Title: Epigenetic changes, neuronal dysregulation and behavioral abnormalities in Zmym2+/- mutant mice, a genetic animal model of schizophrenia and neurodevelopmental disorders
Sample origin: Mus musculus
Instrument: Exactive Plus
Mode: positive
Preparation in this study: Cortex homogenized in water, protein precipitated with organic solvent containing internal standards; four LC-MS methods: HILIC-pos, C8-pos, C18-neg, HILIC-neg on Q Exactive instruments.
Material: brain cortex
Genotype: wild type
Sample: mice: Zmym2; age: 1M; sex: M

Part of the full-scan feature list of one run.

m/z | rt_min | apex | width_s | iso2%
453.430 | 8.33 | 8.8e4 | 5 | -
678.543 | 8.33 | 8.3e4 | 3 | -
937.530 | 8.33 | 7.5e4 | 5 | -
852.551 | 8.34 | 4.8e5 | 6 | -
734.578 | 8.34 | 2.2e5 | 2 | -
439.415 | 8.34 | 2.1e5 | 4 | -
266.173 | 8.34 | 1.0e5 | 14 | -
879.008 | 8.34 | 9.9e4 | 3 | -
889.496 | 8.34 | 8.4e4 | 2 | -
726.588 | 8.34 | 5.3e5 | 4 | 15
834.504 | 8.34 | 1.6e5 | 3 | -
898.483 | 8.35 | 3.2e5 | 3 | 34
285.242 | 8.35 | 1.4e5 | 5 | -
639.496 | 8.35 | 1.2e5 | 5 | -
741.492 | 8.35 | 1.1e5 | 3 | -
890.575 | 8.35 | 9.1e4 | 3 | -
747.603 | 8.35 | 7.4e4 | 5 | -
900.990 | 8.35 | 7.3e4 | 2 | -
446.762 | 8.35 | 7.3e4 | 3 | -
903.497 | 8.35 | 2.7e5 | 3 | -
965.467 | 8.35 | 1.9e5 | 3 | -
523.472 | 8.35 | 1.5e5 | 4 | -
467.446 | 8.35 | 9.7e4 | 5 | -
417.368 | 8.35 | 9.5e4 | 55 | -
502.483 | 8.35 | 9.1e4 | 5 | -
735.580 | 8.35 | 8.4e4 | 3 | -
500.431 | 8.35 | 8.0e4 | 10 | -
550.520 | 8.35 | 7.6e4 | 4 | -
428.337 | 8.35 | 7.3e4 | 6 | -
778.535 | 8.35 | 1.9e5 | 11 | -
724.571 | 8.35 | 1.3e5 | 3 | -
456.441 | 8.35 | 1.2e5 | 6 | -
858.529 | 8.35 | 1.1e5 | 4 | -
889.999 | 8.35 | 8.2e4 | 3 | -
791.534 | 8.35 | 7.7e4 | 4 | -
584.488 | 8.35 | 7.5e4 | 10 | -
897.480 | 8.36 | 6.1e5 | 4 | -
414.357 | 8.36 | 9.0e4 | 59 | -
846.460 | 8.36 | 8.3e4 | 4 | -
982.457 | 8.36 | 9.2e4 | 3 | -
602.513 | 8.37 | 8.4e4 | 4 | -
442.388 | 8.37 | 8.3e4 | 60 | -
764.559 | 8.38 | 2.1e5 | 3 | -
575.504 | 8.38 | 8.9e4 | 6 | -
760.512 | 8.38 | 2.1e5 | 5 | -
450.358 | 8.38 | 1.5e5 | 58 | -
245.132 | 8.38 | 1.1e5 | 56 | -
442.352 | 8.38 | 7.2e4 | 16 | -
400.341 | 8.39 | 8.6e4 | 67 | -
785.578 | 8.39 | 8.6e4 | 3 | -
809.579 | 8.40 | 2.1e5 | 3 | -
876.472 | 8.40 | 1.2e5 | 6 | -
813.495 | 8.40 | 8.7e4 | 3 | -
822.523 | 8.40 | 7.7e5 | 5 | -
784.512 | 8.40 | 5.0e5 | 4 | -
733.489 | 8.40 | 4.6e5 | 6 | -
894.543 | 8.40 | 2.9e5 | 5 | -
791.609 | 8.40 | 1.7e5 | 2 | -
815.014 | 8.40 | 1.4e5 | 3 | -
786.024 | 8.40 | 1.3e5 | 3 | -
422.762 | 8.40 | 1.2e5 | 2 | -
425.399 | 8.40 | 7.0e4 | 6 | -
816.507 | 8.41 | 5.1e5 | 3 | 15
771.514 | 8.41 | 3.6e5 | 4 | -
884.495 | 8.41 | 1.5e5 | 4 | -
793.500 | 8.41 | 1.5e5 | 3 | -
881.587 | 8.41 | 1.3e5 | 3 | -
274.092 | 8.41 | 7.5e4 | 4 | -
281.247 | 8.41 | 7.5e4 | 4 | -
492.798 | 8.41 | 7.1e4 | 3 | -
788.545 | 8.41 | 6.8e5 | 3 | 16
752.028 | 8.42 | 3.1e5 | 3 | -
743.546 | 8.42 | 2.5e5 | 2 | -
393.336 | 8.42 | 7.1e4 | 12 | -
385.754 | 8.42 | 7.0e5 | 4 | -
790.606 | 8.42 | 4.0e5 | 4 | -
785.516 | 8.42 | 3.6e5 | 3 | -
770.510 | 8.42 | 3.5e5 | 4 | -
755.035 | 8.42 | 3.5e5 | 3 | -
895.548 | 8.42 | 1.8e5 | 5 | -
833.495 | 8.42 | 1.5e5 | 3 | -
723.518 | 8.42 | 1.4e5 | 3 | -
492.295 | 8.42 | 1.3e5 | 6 | -
890.655 | 8.42 | 1.0e5 | 3 | -
812.493 | 8.42 | 9.8e4 | 6 | -
776.580 | 8.42 | 9.7e4 | 5 | -
794.503 | 8.42 | 9.6e4 | 2 | -
486.379 | 8.42 | 9.4e4 | 7 | -
450.733 | 8.42 | 9.3e4 | 4 | -
392.314 | 8.42 | 9.1e4 | 51 | -
773.586 | 8.42 | 9.1e4 | 3 | -
649.518 | 8.42 | 8.4e4 | 5 | -
838.537 | 8.43 | 7.1e5 | 3 | -
521.512 | 8.43 | 4.4e5 | 3 | -
242.212 | 8.43 | 2.5e5 | 67 | -
819.572 | 8.43 | 1.5e5 | 5 | -
926.575 | 8.43 | 1.4e5 | 3 | -
252.045 | 8.43 | 8.3e4 | 5 | -
591.379 | 8.43 | 8.2e4 | 2 | -
244.454 | 8.43 | 7.9e4 | 6 | -
376.297 | 8.43 | 7.3e4 | 5 | -
546.401 | 8.43 | 7.1e4 | 3 | -
330.300 | 8.43 | 7.0e4 | 3 | -
596.573 | 8.43 | 1.9e5 | 3 | 26
529.458 | 8.43 | 8.1e4 | 1 | -
441.357 | 8.43 | 7.2e4 | 4 | -
760.587 | 8.43 | 1.6e5 | 6 | -
368.316 | 8.43 | 1.1e5 | 74 | -
737.568 | 8.43 | 1.1e5 | 5 | -
576.475 | 8.43 | 1.1e5 | 3 | -
750.547 | 8.44 | 1.7e5 | 3 | -
776.521 | 8.44 | 1.2e5 | 3 | -
522.516 | 8.44 | 9.9e4 | 4 | -
394.329 | 8.44 | 9.4e4 | 10 | -
272.258 | 8.44 | 8.9e4 | 3 | -
416.373 | 8.44 | 7.1e4 | 3 | -
909.545 | 8.44 | 1.3e5 | 5 | -
528.498 | 8.44 | 1.0e5 | 7 | -
1098.014 | 8.44 | 9.2e4 | 2 | -
813.542 | 8.45 | 1.7e5 | 3 | -
778.595 | 8.46 | 2.5e5 | 3 | 23
269.211 | 8.46 | 8.1e4 | 4 | -
526.411 | 8.46 | 7.7e4 | 3 | -
837.551 | 8.46 | 7.1e4 | 1 | -
710.592 | 8.47 | 3.2e5 | 4 | -
384.272 | 8.47 | 2.9e5 | 3 | -
846.506 | 8.47 | 1.9e5 | 3 | -
332.316 | 8.47 | 1.4e5 | 117 | -
852.522 | 8.47 | 1.3e5 | 2 | -
500.394 | 8.47 | 9.5e4 | 3 | -
750.584 | 8.47 | 3.6e5 | 2 | -
304.285 | 8.47 | 2.9e5 | 158 | -
753.054 | 8.47 | 1.5e5 | 2 | -
421.336 | 8.47 | 1.2e5 | 101 | -
774.952 | 8.47 | 8.5e4 | 2 | -
767.545 | 8.47 | 8.1e4 | 2 | -
652.513 | 8.47 | 7.6e4 | 3 | -
749.617 | 8.47 | 2.4e5 | 3 | -
929.513 | 8.47 | 1.3e5 | 2 | -
289.293 | 8.48 | 4.8e5 | 167 | -
711.595 | 8.48 | 1.6e5 | 3 | -
750.045 | 8.48 | 1.4e5 | 3 | -
872.474 | 8.48 | 1.2e5 | 2 | -
847.511 | 8.48 | 1.1e5 | 3 | -
787.555 | 8.48 | 9.0e4 | 2 | -
896.541 | 8.48 | 3.2e5 | 6 | -
873.479 | 8.48 | 1.4e5 | 2 | -
705.591 | 8.49 | 6.7e5 | 3 | -
625.632 | 8.49 | 6.3e5 | 3 | -
856.508 | 8.49 | 3.6e5 | 4 | -
770.571 | 8.49 | 2.6e5 | 6 | -
791.545 | 8.49 | 2.4e5 | 3 | -
244.264 | 8.49 | 1.5e5 | 155 | -
746.576 | 8.49 | 7.9e5 | 4 | -
913.529 | 8.49 | 7.9e5 | 4 | -
907.530 | 8.49 | 6.9e5 | 3 | -
762.601 | 8.49 | 3.5e5 | 4 | -
795.576 | 8.49 | 3.4e5 | 3 | -
923.496 | 8.49 | 3.4e5 | 4 | -
437.374 | 8.49 | 1.2e5 | 5 | -
781.053 | 8.50 | 2.3e5 | 2 | -
837.535 | 8.50 | 2.1e5 | 2 | -
490.426 | 8.50 | 2.1e5 | 3 | -
775.637 | 8.50 | 1.6e5 | 1 | -
904.581 | 8.51 | 8.0e5 | 3 | -
814.538 | 8.51 | 7.8e5 | 4 | -
825.544 | 8.51 | 5.6e5 | 3 | -
914.534 | 8.51 | 5.4e5 | 6 | -
844.524 | 8.51 | 4.4e5 | 5 | -
423.765 | 8.51 | 2.9e5 | 5 | -
818.567 | 8.51 | 4.0e5 | 4 | -
626.497 | 8.51 | 1.6e5 | 2 | -
311.258 | 8.51 | 1.1e5 | 2 | -
256.263 | 8.51 | 1.1e5 | 16 | -
829.050 | 8.51 | 4.9e5 | 4 | -
891.524 | 8.51 | 3.7e5 | 4 | -
746.513 | 8.52 | 5.5e5 | 5 | -
826.042 | 8.52 | 5.5e5 | 4 | -
817.557 | 8.52 | 5.2e5 | 3 | -
815.539 | 8.52 | 3.6e5 | 3 | -
803.473 | 8.52 | 4.5e5 | 4 | -
807.696 | 8.52 | 2.9e5 | 2 | -
524.563 | 8.52 | 1.4e5 | 18 | -
848.473 | 8.53 | 4.3e5 | 3 | -
802.471 | 8.54 | 7.7e5 | 4 | -
783.998 | 8.54 | 7.0e5 | 3 | -
822.602 | 8.54 | 3.0e5 | 3 | -
623.502 | 8.54 | 6.4e5 | 3 | -
815.509 | 8.54 | 3.5e5 | 3 | -
532.440 | 8.54 | 3.5e5 | 4 | -
870.458 | 8.54 | 2.9e5 | 4 | -
794.987 | 8.54 | 2.8e5 | 1 | -
317.325 | 8.54 | 1.7e5 | 3 | -
747.604 | 8.55 | 3.4e5 | 4 | -
398.762 | 8.55 | 3.5e5 | 3 | -
816.622 | 8.55 | 3.3e5 | 2 | -
360.324 | 8.55 | 1.9e5 | 2 | -
278.233 | 8.55 | 1.8e5 | 2 | -
865.530 | 8.55 | 4.2e5 | 3 | -
623.482 | 8.56 | 3.3e5 | 5 | -
810.527 | 8.56 | 8.0e5 | 5 | -
551.503 | 8.56 | 7.6e5 | 2 | -
813.540 | 8.56 | 3.5e5 | 2 | -
242.212 | 8.56 | 2.1e5 | 4 | -
803.509 | 8.57 | 2.6e5 | 1 | -
796.525 | 8.57 | 2.1e5 | 2 | -
782.061 | 8.57 | 3.9e5 | 1 | -
792.516 | 8.58 | 6.2e5 | 5 | -
802.547 | 8.58 | 6.9e5 | 3 | -
820.524 | 8.59 | 6.5e5 | 5 | -
780.519 | 8.59 | 6.3e5 | 3 | -
690.544 | 8.59 | 4.7e5 | 3 | -
823.533 | 8.59 | 3.9e5 | 2 | -
789.541 | 8.59 | 3.8e5 | 5 | -
791.509 | 8.59 | 2.6e5 | 4 | -
795.064 | 8.59 | 2.1e5 | 3 | -
803.046 | 8.59 | 3.9e5 | 2 | -
723.516 | 8.59 | 2.9e5 | 5 | -
692.529 | 8.59 | 2.5e5 | 3 | -
599.504 | 8.59 | 2.4e5 | 4 | -
778.472 | 8.59 | 2.0e5 | 3 | -
836.036 | 8.60 | 5.0e5 | 3 | -
822.527 | 8.60 | 3.8e5 | 5 | -
722.511 | 8.61 | 3.8e5 | 4 | -
763.507 | 8.61 | 7.1e5 | 3 | -
622.588 | 8.61 | 5.4e5 | 6 | -
722.559 | 8.61 | 1.9e5 | 3 | -
421.335 | 8.61 | 1.9e5 | 3 | -
891.533 | 8.62 | 2.4e5 | 3 | -
872.540 | 8.62 | 6.6e5 | 4 | -
837.546 | 8.62 | 3.4e5 | 2 | -
864.555 | 8.62 | 2.8e5 | 3 | -
603.495 | 8.62 | 2.0e5 | 3 | -
246.944 | 8.62 | 1.1e5 | 5 | -
623.592 | 8.63 | 3.9e5 | 3 | -
890.574 | 8.63 | 2.9e5 | 2 | -
422.762 | 8.63 | 2.2e5 | 2 | -
944.558 | 8.63 | 1.9e5 | 1 | -
408.310 | 8.63 | 1.4e5 | 2 | -
860.542 | 8.63 | 2.5e5 | 3 | -
238.067 | 8.63 | 1.6e5 | 2 | -
890.530 | 8.63 | 5.5e5 | 6 | -
602.491 | 8.63 | 3.7e5 | 3 | -
772.594 | 8.63 | 3.2e5 | 3 | -
244.264 | 8.63 | 1.8e5 | 2 | -
531.408 | 8.63 | 1.4e5 | 4 | -
806.028 | 8.64 | 3.9e5 | 3 | -
819.070 | 8.64 | 1.9e5 | 3 | -
278.233 | 8.64 | 1.9e5 | 5 | -
341.305 | 8.64 | 1.6e5 | 5 | -
514.411 | 8.64 | 1.3e5 | 3 | -
365.305 | 8.64 | 1.3e5 | 1 | -
282.905 | 8.64 | 1.2e5 | 2 | -
769.555 | 8.64 | 6.4e5 | 4 | -
777.549 | 8.64 | 4.9e5 | 5 | -
830.060 | 8.64 | 2.1e5 | 2 | -
865.527 | 8.64 | 2.1e5 | 4 | -
704.522 | 8.64 | 1.3e5 | 3 | -
358.368 | 8.64 | 1.2e5 | 4 | -
411.347 | 8.64 | 1.1e5 | 3 | -
767.581 | 8.65 | 2.5e5 | 3 | -
359.316 | 8.65 | 2.0e5 | 9 | -
922.555 | 8.65 | 1.9e5 | 2 | -
706.538 | 8.65 | 1.6e5 | 2 | -
372.347 | 8.65 | 1.3e5 | 5 | -
425.362 | 8.65 | 1.2e5 | 5 | -
369.336 | 8.65 | 1.0e5 | 2 | -
435.770 | 8.65 | 4.6e5 | 3 | -
827.051 | 8.65 | 2.6e5 | 3 | -
831.034 | 8.65 | 2.4e5 | 3 | -
317.324 | 8.65 | 1.8e5 | 5 | -
453.369 | 8.65 | 1.4e5 | 4 | -
870.540 | 8.65 | 1.3e5 | 2 | -
370.331 | 8.65 | 1.3e5 | 4 | -
835.502 | 8.65 | 1.2e5 | 2 | -
343.284 | 8.65 | 8.2e4 | 2 | -
413.362 | 8.65 | 7.1e4 | 2 | -
828.487 | 8.66 | 3.1e5 | 4 | -
420.319 | 8.66 | 1.8e5 | 6 | -
381.298 | 8.66 | 1.8e5 | 3 | -
383.316 | 8.66 | 1.5e5 | 4 | -
310.310 | 8.66 | 1.4e5 | 5 | -
891.640 | 8.66 | 1.2e5 | 2 | -
556.458 | 8.66 | 9.8e4 | 2 | -
337.330 | 8.66 | 9.5e4 | 3 | -
350.342 | 8.66 | 9.4e4 | 3 | -
939.545 | 8.66 | 4.0e5 | 3 | -
818.567 | 8.66 | 1.9e5 | 3 | -
428.373 | 8.66 | 1.2e5 | 3 | -
804.513 | 8.66 | 1.1e5 | 2 | -
283.263 | 8.66 | 1.1e5 | 2 | -
442.389 | 8.66 | 1.0e5 | 1 | -
414.358 | 8.66 | 8.3e4 | 2 | -
227.184 | 8.66 | 8.3e4 | 2 | -
537.535 | 8.67 | 4.5e5 | 4 | -
753.595 | 8.67 | 4.0e5 | 3 | -
759.643 | 8.67 | 3.3e5 | 3 | -
896.472 | 8.67 | 2.2e5 | 1 | -
817.019 | 8.67 | 2.1e5 | 3 | -
470.384 | 8.67 | 1.3e5 | 3 | -
540.463 | 8.67 | 1.1e5 | 2 | -
738.506 | 8.67 | 1.1e5 | 3 | -
385.332 | 8.67 | 8.3e4 | 2 | -
242.211 | 8.67 | 2.5e5 | 6 | -
792.595 | 8.67 | 2.0e5 | 2 | -
874.490 | 8.67 | 1.9e5 | 3 | -
706.582 | 8.67 | 1.6e5 | 2 | -
512.431 | 8.67 | 1.2e5 | 2 | -
549.543 | 8.67 | 1.0e5 | 2 | -
351.289 | 8.67 | 7.6e4 | 3 | -
940.547 | 8.68 | 3.0e5 | 4 | -
439.378 | 8.68 | 9.3e4 | 2 | -
552.535 | 8.68 | 3.9e5 | 2 | -
768.595 | 8.68 | 3.8e5 | 1 | -
369.384 | 8.68 | 3.5e5 | 5 | -
890.638 | 8.68 | 3.0e5 | 3 | -
809.512 | 8.68 | 3.0e5 | 1 | -
863.538 | 8.68 | 2.5e5 | 2 | -
746.609 | 8.68 | 2.4e5 | 2 | -
649.518 | 8.68 | 2.1e5 | 3 | -
574.517 | 8.68 | 1.9e5 | 1 | -
793.599 | 8.68 | 1.8e5 | 1 | -
534.525 | 8.68 | 1.7e5 | 2 | -
364.256 | 8.68 | 1.5e5 | 3 | -
904.585 | 8.68 | 1.5e5 | 1 | -
340.348 | 8.68 | 1.4e5 | 3 | -
340.358 | 8.68 | 1.2e5 | 3 | -
228.933 | 8.68 | 1.1e5 | 4 | -
360.323 | 8.68 | 2.7e5 | 4 | -
368.316 | 8.68 | 1.2e5 | 3 | -
256.264 | 8.68 | 8.2e4 | 2 | -
770.614 | 8.69 | 2.3e5 | 2 | -
582.473 | 8.69 | 1.3e5 | 4 | -
437.374 | 8.69 | 1.1e5 | 3 | -
771.514 | 8.69 | 3.0e5 | 2 | -
371.315 | 8.69 | 1.8e5 | 5 | -
842.528 | 8.70 | 3.0e5 | 1 | -
423.769 | 8.72 | 4.0e5 | 2 | -
824.539 | 8.72 | 5.7e5 | 4 | -
241.580 | 8.72 | 2.9e5 | 5 | -
756.585 | 8.73 | 5.0e5 | 2 | -
331.546 | 8.73 | 3.8e5 | 2 | -
242.527 | 8.74 | 6.6e5 | 5 | -
242.533 | 8.74 | 4.5e5 | 5 | -
331.534 | 8.75 | 6.7e5 | 2 | -
788.038 | 8.75 | 6.1e5 | 4 | -
747.062 | 8.76 | 7.2e5 | 5 | -
693.522 | 8.76 | 4.2e5 | 2 | -
304.285 | 8.76 | 3.2e5 | 5 | -
755.068 | 8.77 | 7.3e5 | 2 | -
750.578 | 8.78 | 7.7e5 | 1 | -
744.077 | 8.78 | 6.0e5 | 2 | -
740.520 | 8.78 | 3.2e5 | 2 | -
928.586 | 8.78 | 6.8e5 | 2 | -
815.559 | 8.78 | 6.2e5 | 3 | -
363.253 | 8.78 | 3.5e5 | 7 | -
860.608 | 8.79 | 3.9e5 | 3 | -
245.372 | 8.80 | 2.1e5 | 3 | -
803.046 | 8.80 | 5.5e5 | 2 | -
652.539 | 8.80 | 3.8e5 | 4 | -
811.507 | 8.80 | 3.9e5 | 1 | -
759.038 | 8.80 | 3.7e5 | 2 | -
558.509 | 8.80 | 3.4e5 | 2 | -
812.011 | 8.81 | 6.5e5 | 3 | -
313.274 | 8.81 | 6.5e5 | 3 | -
551.502 | 8.81 | 4.1e5 | 3 | -
607.508 | 8.81 | 3.7e5 | 3 | -
855.518 | 8.81 | 3.6e5 | 2 | -
875.495 | 8.81 | 3.1e5 | 3 | -
909.545 | 8.81 | 7.2e5 | 3 | -
242.211 | 8.81 | 1.6e5 | 2 | -
794.596 | 8.82 | 5.7e5 | 2 | -
651.534 | 8.82 | 5.7e5 | 5 | -
786.474 | 8.82 | 4.4e5 | 2 | -
881.530 | 8.82 | 3.8e5 | 2 | -
392.287 | 8.82 | 2.4e5 | 4 | -
754.536 | 8.83 | 7.7e5 | 3 | -
706.573 | 8.83 | 4.4e5 | 3 | -
419.316 | 8.83 | 4.3e5 | 5 | -
773.527 | 8.84 | 6.0e5 | 2 | -
817.536 | 8.86 | 5.6e5 | 7 | -
765.600 | 8.86 | 8.0e5 | 5 | -
818.038 | 8.87 | 7.6e5 | 8 | -
781.064 | 8.88 | 5.2e5 | 3 | -
220.168 | 8.88 | 4.8e5 | 7 | -
759.037 | 8.88 | 4.3e5 | 2 | -
867.544 | 8.88 | 4.2e5 | 3 | -
845.542 | 8.89 | 5.0e5 | 3 | -
746.511 | 8.89 | 4.8e5 | 5 | -
759.573 | 8.90 | 3.9e5 | 5 | -
783.066 | 8.91 | 4.7e5 | 3 | -
859.528 | 8.91 | 4.6e5 | 4 | -
692.524 | 8.92 | 3.6e5 | 3 | -
797.586 | 8.92 | 4.0e5 | 1 | -
816.576 | 8.92 | 5.0e5 | 4 | -
359.316 | 8.92 | 2.2e5 | 3 | -
822.601 | 8.93 | 6.2e5 | 3 | -
790.539 | 8.93 | 4.6e5 | 2 | -
745.591 | 8.93 | 4.1e5 | 5 | -
753.589 | 8.93 | 4.0e5 | 3 | -
